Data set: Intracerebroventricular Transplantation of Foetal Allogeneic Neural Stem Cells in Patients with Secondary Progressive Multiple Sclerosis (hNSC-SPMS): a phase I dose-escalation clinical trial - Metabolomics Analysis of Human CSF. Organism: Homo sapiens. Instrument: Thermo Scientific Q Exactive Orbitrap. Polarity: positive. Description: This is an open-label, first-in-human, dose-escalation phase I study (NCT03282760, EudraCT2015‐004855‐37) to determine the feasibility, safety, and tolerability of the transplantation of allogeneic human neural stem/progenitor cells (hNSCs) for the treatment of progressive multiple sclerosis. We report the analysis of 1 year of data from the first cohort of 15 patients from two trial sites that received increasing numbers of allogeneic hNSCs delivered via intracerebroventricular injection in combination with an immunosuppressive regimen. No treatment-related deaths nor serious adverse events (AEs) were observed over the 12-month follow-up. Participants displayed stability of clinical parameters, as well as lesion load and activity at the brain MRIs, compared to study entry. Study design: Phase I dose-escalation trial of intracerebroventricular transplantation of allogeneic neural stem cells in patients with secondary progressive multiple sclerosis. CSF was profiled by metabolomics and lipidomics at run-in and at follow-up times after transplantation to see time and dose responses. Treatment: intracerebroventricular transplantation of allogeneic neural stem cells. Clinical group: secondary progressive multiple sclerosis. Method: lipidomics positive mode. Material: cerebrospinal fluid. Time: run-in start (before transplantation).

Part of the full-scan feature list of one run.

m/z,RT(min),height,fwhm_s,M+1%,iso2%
258.2704,4.03,1.6e4,36,-,-
523.1887,4.03,1.2e4,20,-,-
351.0017,4.03,1.2e4,13,-,-
794.4467,4.05,1.6e4,50,-,-
239.2250,4.05,1.3e4,22,-,-
454.2360,4.07,1.2e4,18,-,-
440.3585,4.07,1.1e4,10,-,-
316.3213,4.10,3.3e4,55,-,-
240.2323,4.10,1.2e4,20,-,-
401.1961,4.12,1.5e4,65,-,-
396.1754,4.12,1.5e4,35,-,-
703.4066,4.12,1.1e4,16,-,-
285.2983,4.14,1.3e5,91,-,-
226.1803,4.14,4.4e4,94,-,-
201.0721,4.14,2.5e4,89,-,-
710.9619,4.14,1.6e4,10,-,-
546.4006,4.14,1.3e4,18,-,-
136.0839,4.14,1.3e4,25,-,-
374.2327,4.14,1.2e4,8,-,-
660.3533,4.16,5.2e4,85,-,-
498.2489,4.16,1.6e4,36,-,-
343.2957,4.16,1.5e4,40,-,-
431.2432,4.23,1.0e5,85,-,-
477.1893,4.23,6.1e4,69,-,-
467.2436,4.23,2.5e4,77,-,-
359.1858,4.23,1.6e4,42,-,-
549.2353,4.23,1.6e4,21,-,-
495.0979,4.23,1.4e4,29,-,-
197.0790,4.23,1.3e4,10,-,-
490.3166,4.25,2.9e4,87,-,-
472.1319,4.25,2.4e4,59,-,-
493.1011,4.25,2.0e4,66,-,-
442.1786,4.25,1.3e4,14,-,-
219.0742,4.25,1.2e4,5,-,-
303.0524,4.27,2.2e4,30,-,-
161.0408,4.27,1.4e4,29,-,-
286.3016,4.27,1.3e4,9,-,-
252.1675,4.29,4.5e4,95,-,-
161.0961,4.29,3.0e4,95,-,-
519.2360,4.29,1.2e4,33,-,-
259.0968,4.31,1.5e4,25,-,-
441.1760,4.33,4.1e4,43,-,-
574.3168,4.38,5.6e4,85,-,-
243.1191,4.38,3.5e4,48,-,-
239.1010,4.38,3.1e4,46,-,-
399.1659,4.38,2.0e4,46,-,-
512.4161,4.38,1.9e4,70,-,-
424.3639,4.38,1.7e4,23,-,-
479.2848,4.38,1.5e4,42,-,-
367.3768,4.38,1.4e4,18,-,-
241.0982,4.38,1.4e4,12,-,-
237.0645,4.38,1.3e4,13,-,-
220.1032,4.40,6.9e4,52,-,-
156.1578,4.40,3.0e4,94,-,-
225.2092,4.40,2.0e4,52,-,-
762.4574,4.40,1.8e4,46,-,-
244.1909,4.40,1.5e4,65,-,-
220.1396,4.40,1.5e4,20,-,-
221.1347,4.40,1.4e4,7,-,-
217.0752,4.40,1.2e4,9,-,-
744.2619,4.40,1.2e4,18,-,-
169.1701,4.42,2.2e5,90,-,-
526.3168,4.42,1.9e5,89,-,-
262.1502,4.42,1.7e5,49,16,18
418.2227,4.42,1.5e5,91,-,-
479.3202,4.42,1.5e5,90,-,-
436.2338,4.42,1.3e5,85,-,-
225.1963,4.42,5.3e4,109,-,-
203.0933,4.42,3.8e4,39,-,-
417.1319,4.42,3.3e4,48,-,-
413.2325,4.42,2.9e4,100,-,-
238.1056,4.42,2.9e4,44,-,-
493.2589,4.42,2.8e4,78,-,-
219.0741,4.42,1.8e4,22,-,-
671.2433,4.42,1.8e4,44,-,-
284.1859,4.42,1.6e4,59,-,-
419.1286,4.42,1.5e4,43,-,-
240.0760,4.42,1.5e4,26,-,-
222.1006,4.42,1.5e4,21,-,-
285.0666,4.42,1.5e4,12,-,-
153.1024,4.42,1.4e4,10,-,-
274.2742,4.44,6.1e4,108,-,-
462.2938,4.44,4.1e4,83,-,-
694.9878,4.44,2.7e4,35,-,-
433.1087,4.44,2.6e4,46,-,-
401.2323,4.44,2.2e4,82,-,-
220.1697,4.44,1.7e4,74,-,-
452.3950,4.44,1.4e4,20,-,-
475.0921,4.44,1.4e4,38,-,-
401.1597,4.44,1.3e4,17,-,-
195.1858,4.44,1.2e4,17,-,-
460.1894,4.46,3.4e4,46,-,-
526.2821,4.46,2.7e4,72,-,-
247.0508,4.49,1.7e5,74,-,-
501.2335,4.49,3.3e4,47,-,-
387.1805,4.49,1.9e4,73,-,-
419.2071,4.49,1.8e4,66,-,-
300.0784,4.49,1.3e4,12,-,-
642.3429,4.51,5.7e4,89,47,-
502.2359,4.51,3.0e4,98,-,-
478.1919,4.51,2.3e4,55,-,-
379.1307,4.51,2.2e4,51,-,-
527.1863,4.51,2.1e4,53,-,-
198.1855,4.51,1.8e4,78,-,-
241.1734,4.51,1.6e4,33,-,-
261.1304,4.51,1.3e4,9,-,-
155.1544,4.53,2.7e5,92,-,-
141.1387,4.53,9.3e4,92,-,-
462.1613,4.53,6.6e4,51,29,-
299.1644,4.53,6.1e4,91,-,-
429.2405,4.53,5.7e4,51,21,-
478.2810,4.53,5.5e4,83,-,-
525.1893,4.53,3.8e4,73,-,-
720.4105,4.53,3.4e4,81,-,-
204.0199,4.53,3.0e4,77,-,-
504.2083,4.53,2.3e4,53,-,-
444.1509,4.53,1.8e4,44,-,-
382.9497,4.53,1.7e4,31,-,-
496.4211,4.53,1.5e4,68,-,-
372.3195,4.53,1.4e4,17,-,-
348.0989,4.53,1.4e4,13,-,-
185.1287,4.53,1.3e4,13,-,-
210.1207,4.55,2.0e5,92,-,-
130.1593,4.55,1.2e5,102,-,-
271.0508,4.55,4.3e4,34,-,-
184.1698,4.55,3.3e4,91,-,-
204.1166,4.55,3.1e4,18,-,-
493.1668,4.55,2.2e4,44,-,-
279.2321,4.55,1.3e4,21,-,-
437.2731,4.57,2.0e5,90,-,-
419.2623,4.57,1.5e5,100,-,-
135.0806,4.57,1.1e5,90,-,-
251.1280,4.57,5.9e4,98,-,-
228.0198,4.57,4.1e4,78,-,-
702.3999,4.57,3.1e4,82,-,-
257.1684,4.57,2.5e4,128,-,-
468.3899,4.57,2.5e4,81,-,-
439.1884,4.57,1.6e4,12,-,-
549.2347,4.57,1.6e4,9,-,-
679.0141,4.57,1.5e4,16,-,-
437.2375,4.60,3.3e4,82,-,-
480.3232,4.60,3.0e4,89,-,-
266.1197,4.60,1.7e4,34,-,-
794.4465,4.60,1.6e4,9,-,-
460.1280,4.60,1.5e4,42,-,-
762.4565,4.60,1.5e4,9,-,-
231.0684,4.60,1.4e4,16,-,-
239.2252,4.60,1.2e4,13,-,-
435.1424,4.62,1.4e5,60,35,-
290.2691,4.62,3.5e4,107,-,-
193.0067,4.62,2.3e4,39,-,-
575.3202,4.62,2.2e4,74,-,-
710.9621,4.62,2.2e4,23,-,-
240.1027,4.62,1.7e4,40,-,-
498.2493,4.62,1.4e4,17,-,-
290.0818,4.64,7.0e4,69,-,-
419.2266,4.64,3.7e4,87,-,-
479.1859,4.64,3.3e4,52,-,-
479.2849,4.64,1.2e4,10,-,-
142.1228,4.64,1.2e4,8,-,-
170.1541,4.66,3.4e4,102,-,-
470.1351,4.66,2.8e4,56,-,-
721.4141,4.66,1.8e4,63,-,-
158.1541,4.66,1.7e4,72,-,-
452.1232,4.66,1.6e4,40,-,-
442.1787,4.66,1.5e4,14,-,-
421.2503,4.68,1.8e4,13,-,-
248.0506,4.68,1.7e4,46,-,-
526.1912,4.68,1.4e4,13,-,-
437.1389,4.70,6.0e4,59,-,-
430.2592,4.70,2.9e4,107,-,-
248.0349,4.70,2.7e4,74,-,-
347.0964,4.70,1.5e4,33,-,-
451.1198,4.73,5.2e4,52,-,-
209.2013,4.73,4.4e4,146,-,-
678.3640,4.73,3.6e4,82,-,-
478.1386,4.73,3.5e4,42,-,-
397.1420,4.73,2.6e4,77,-,-
212.0374,4.73,2.4e4,27,-,-
170.1653,4.73,1.9e4,94,-,-
459.1869,4.75,1.1e5,44,-,-
236.0727,4.75,6.2e4,7,-,-
475.1647,4.75,5.3e4,29,-,-
256.1845,4.75,4.1e4,8,-,-
278.1278,4.75,2.8e4,36,-,-
205.0672,4.75,2.0e4,51,-,-
351.0016,4.75,1.6e4,40,-,-
181.0287,4.77,2.2e5,7,-,-
161.0661,4.77,2.0e5,7,-,-
175.0645,4.77,1.9e5,5,-,-
301.0450,4.77,1.7e5,5,-,-
140.0021,4.77,1.7e5,7,-,-
159.0330,4.77,1.7e5,5,-,-
218.0702,4.77,1.6e5,33,-,-
235.1221,4.77,1.6e5,7,-,-
218.1068,4.77,1.5e5,8,-,-
237.1377,4.77,1.4e5,5,-,-
303.0780,4.77,1.4e5,5,-,-
319.0556,4.77,1.4e5,5,-,-
326.0940,4.77,1.4e5,5,-,-
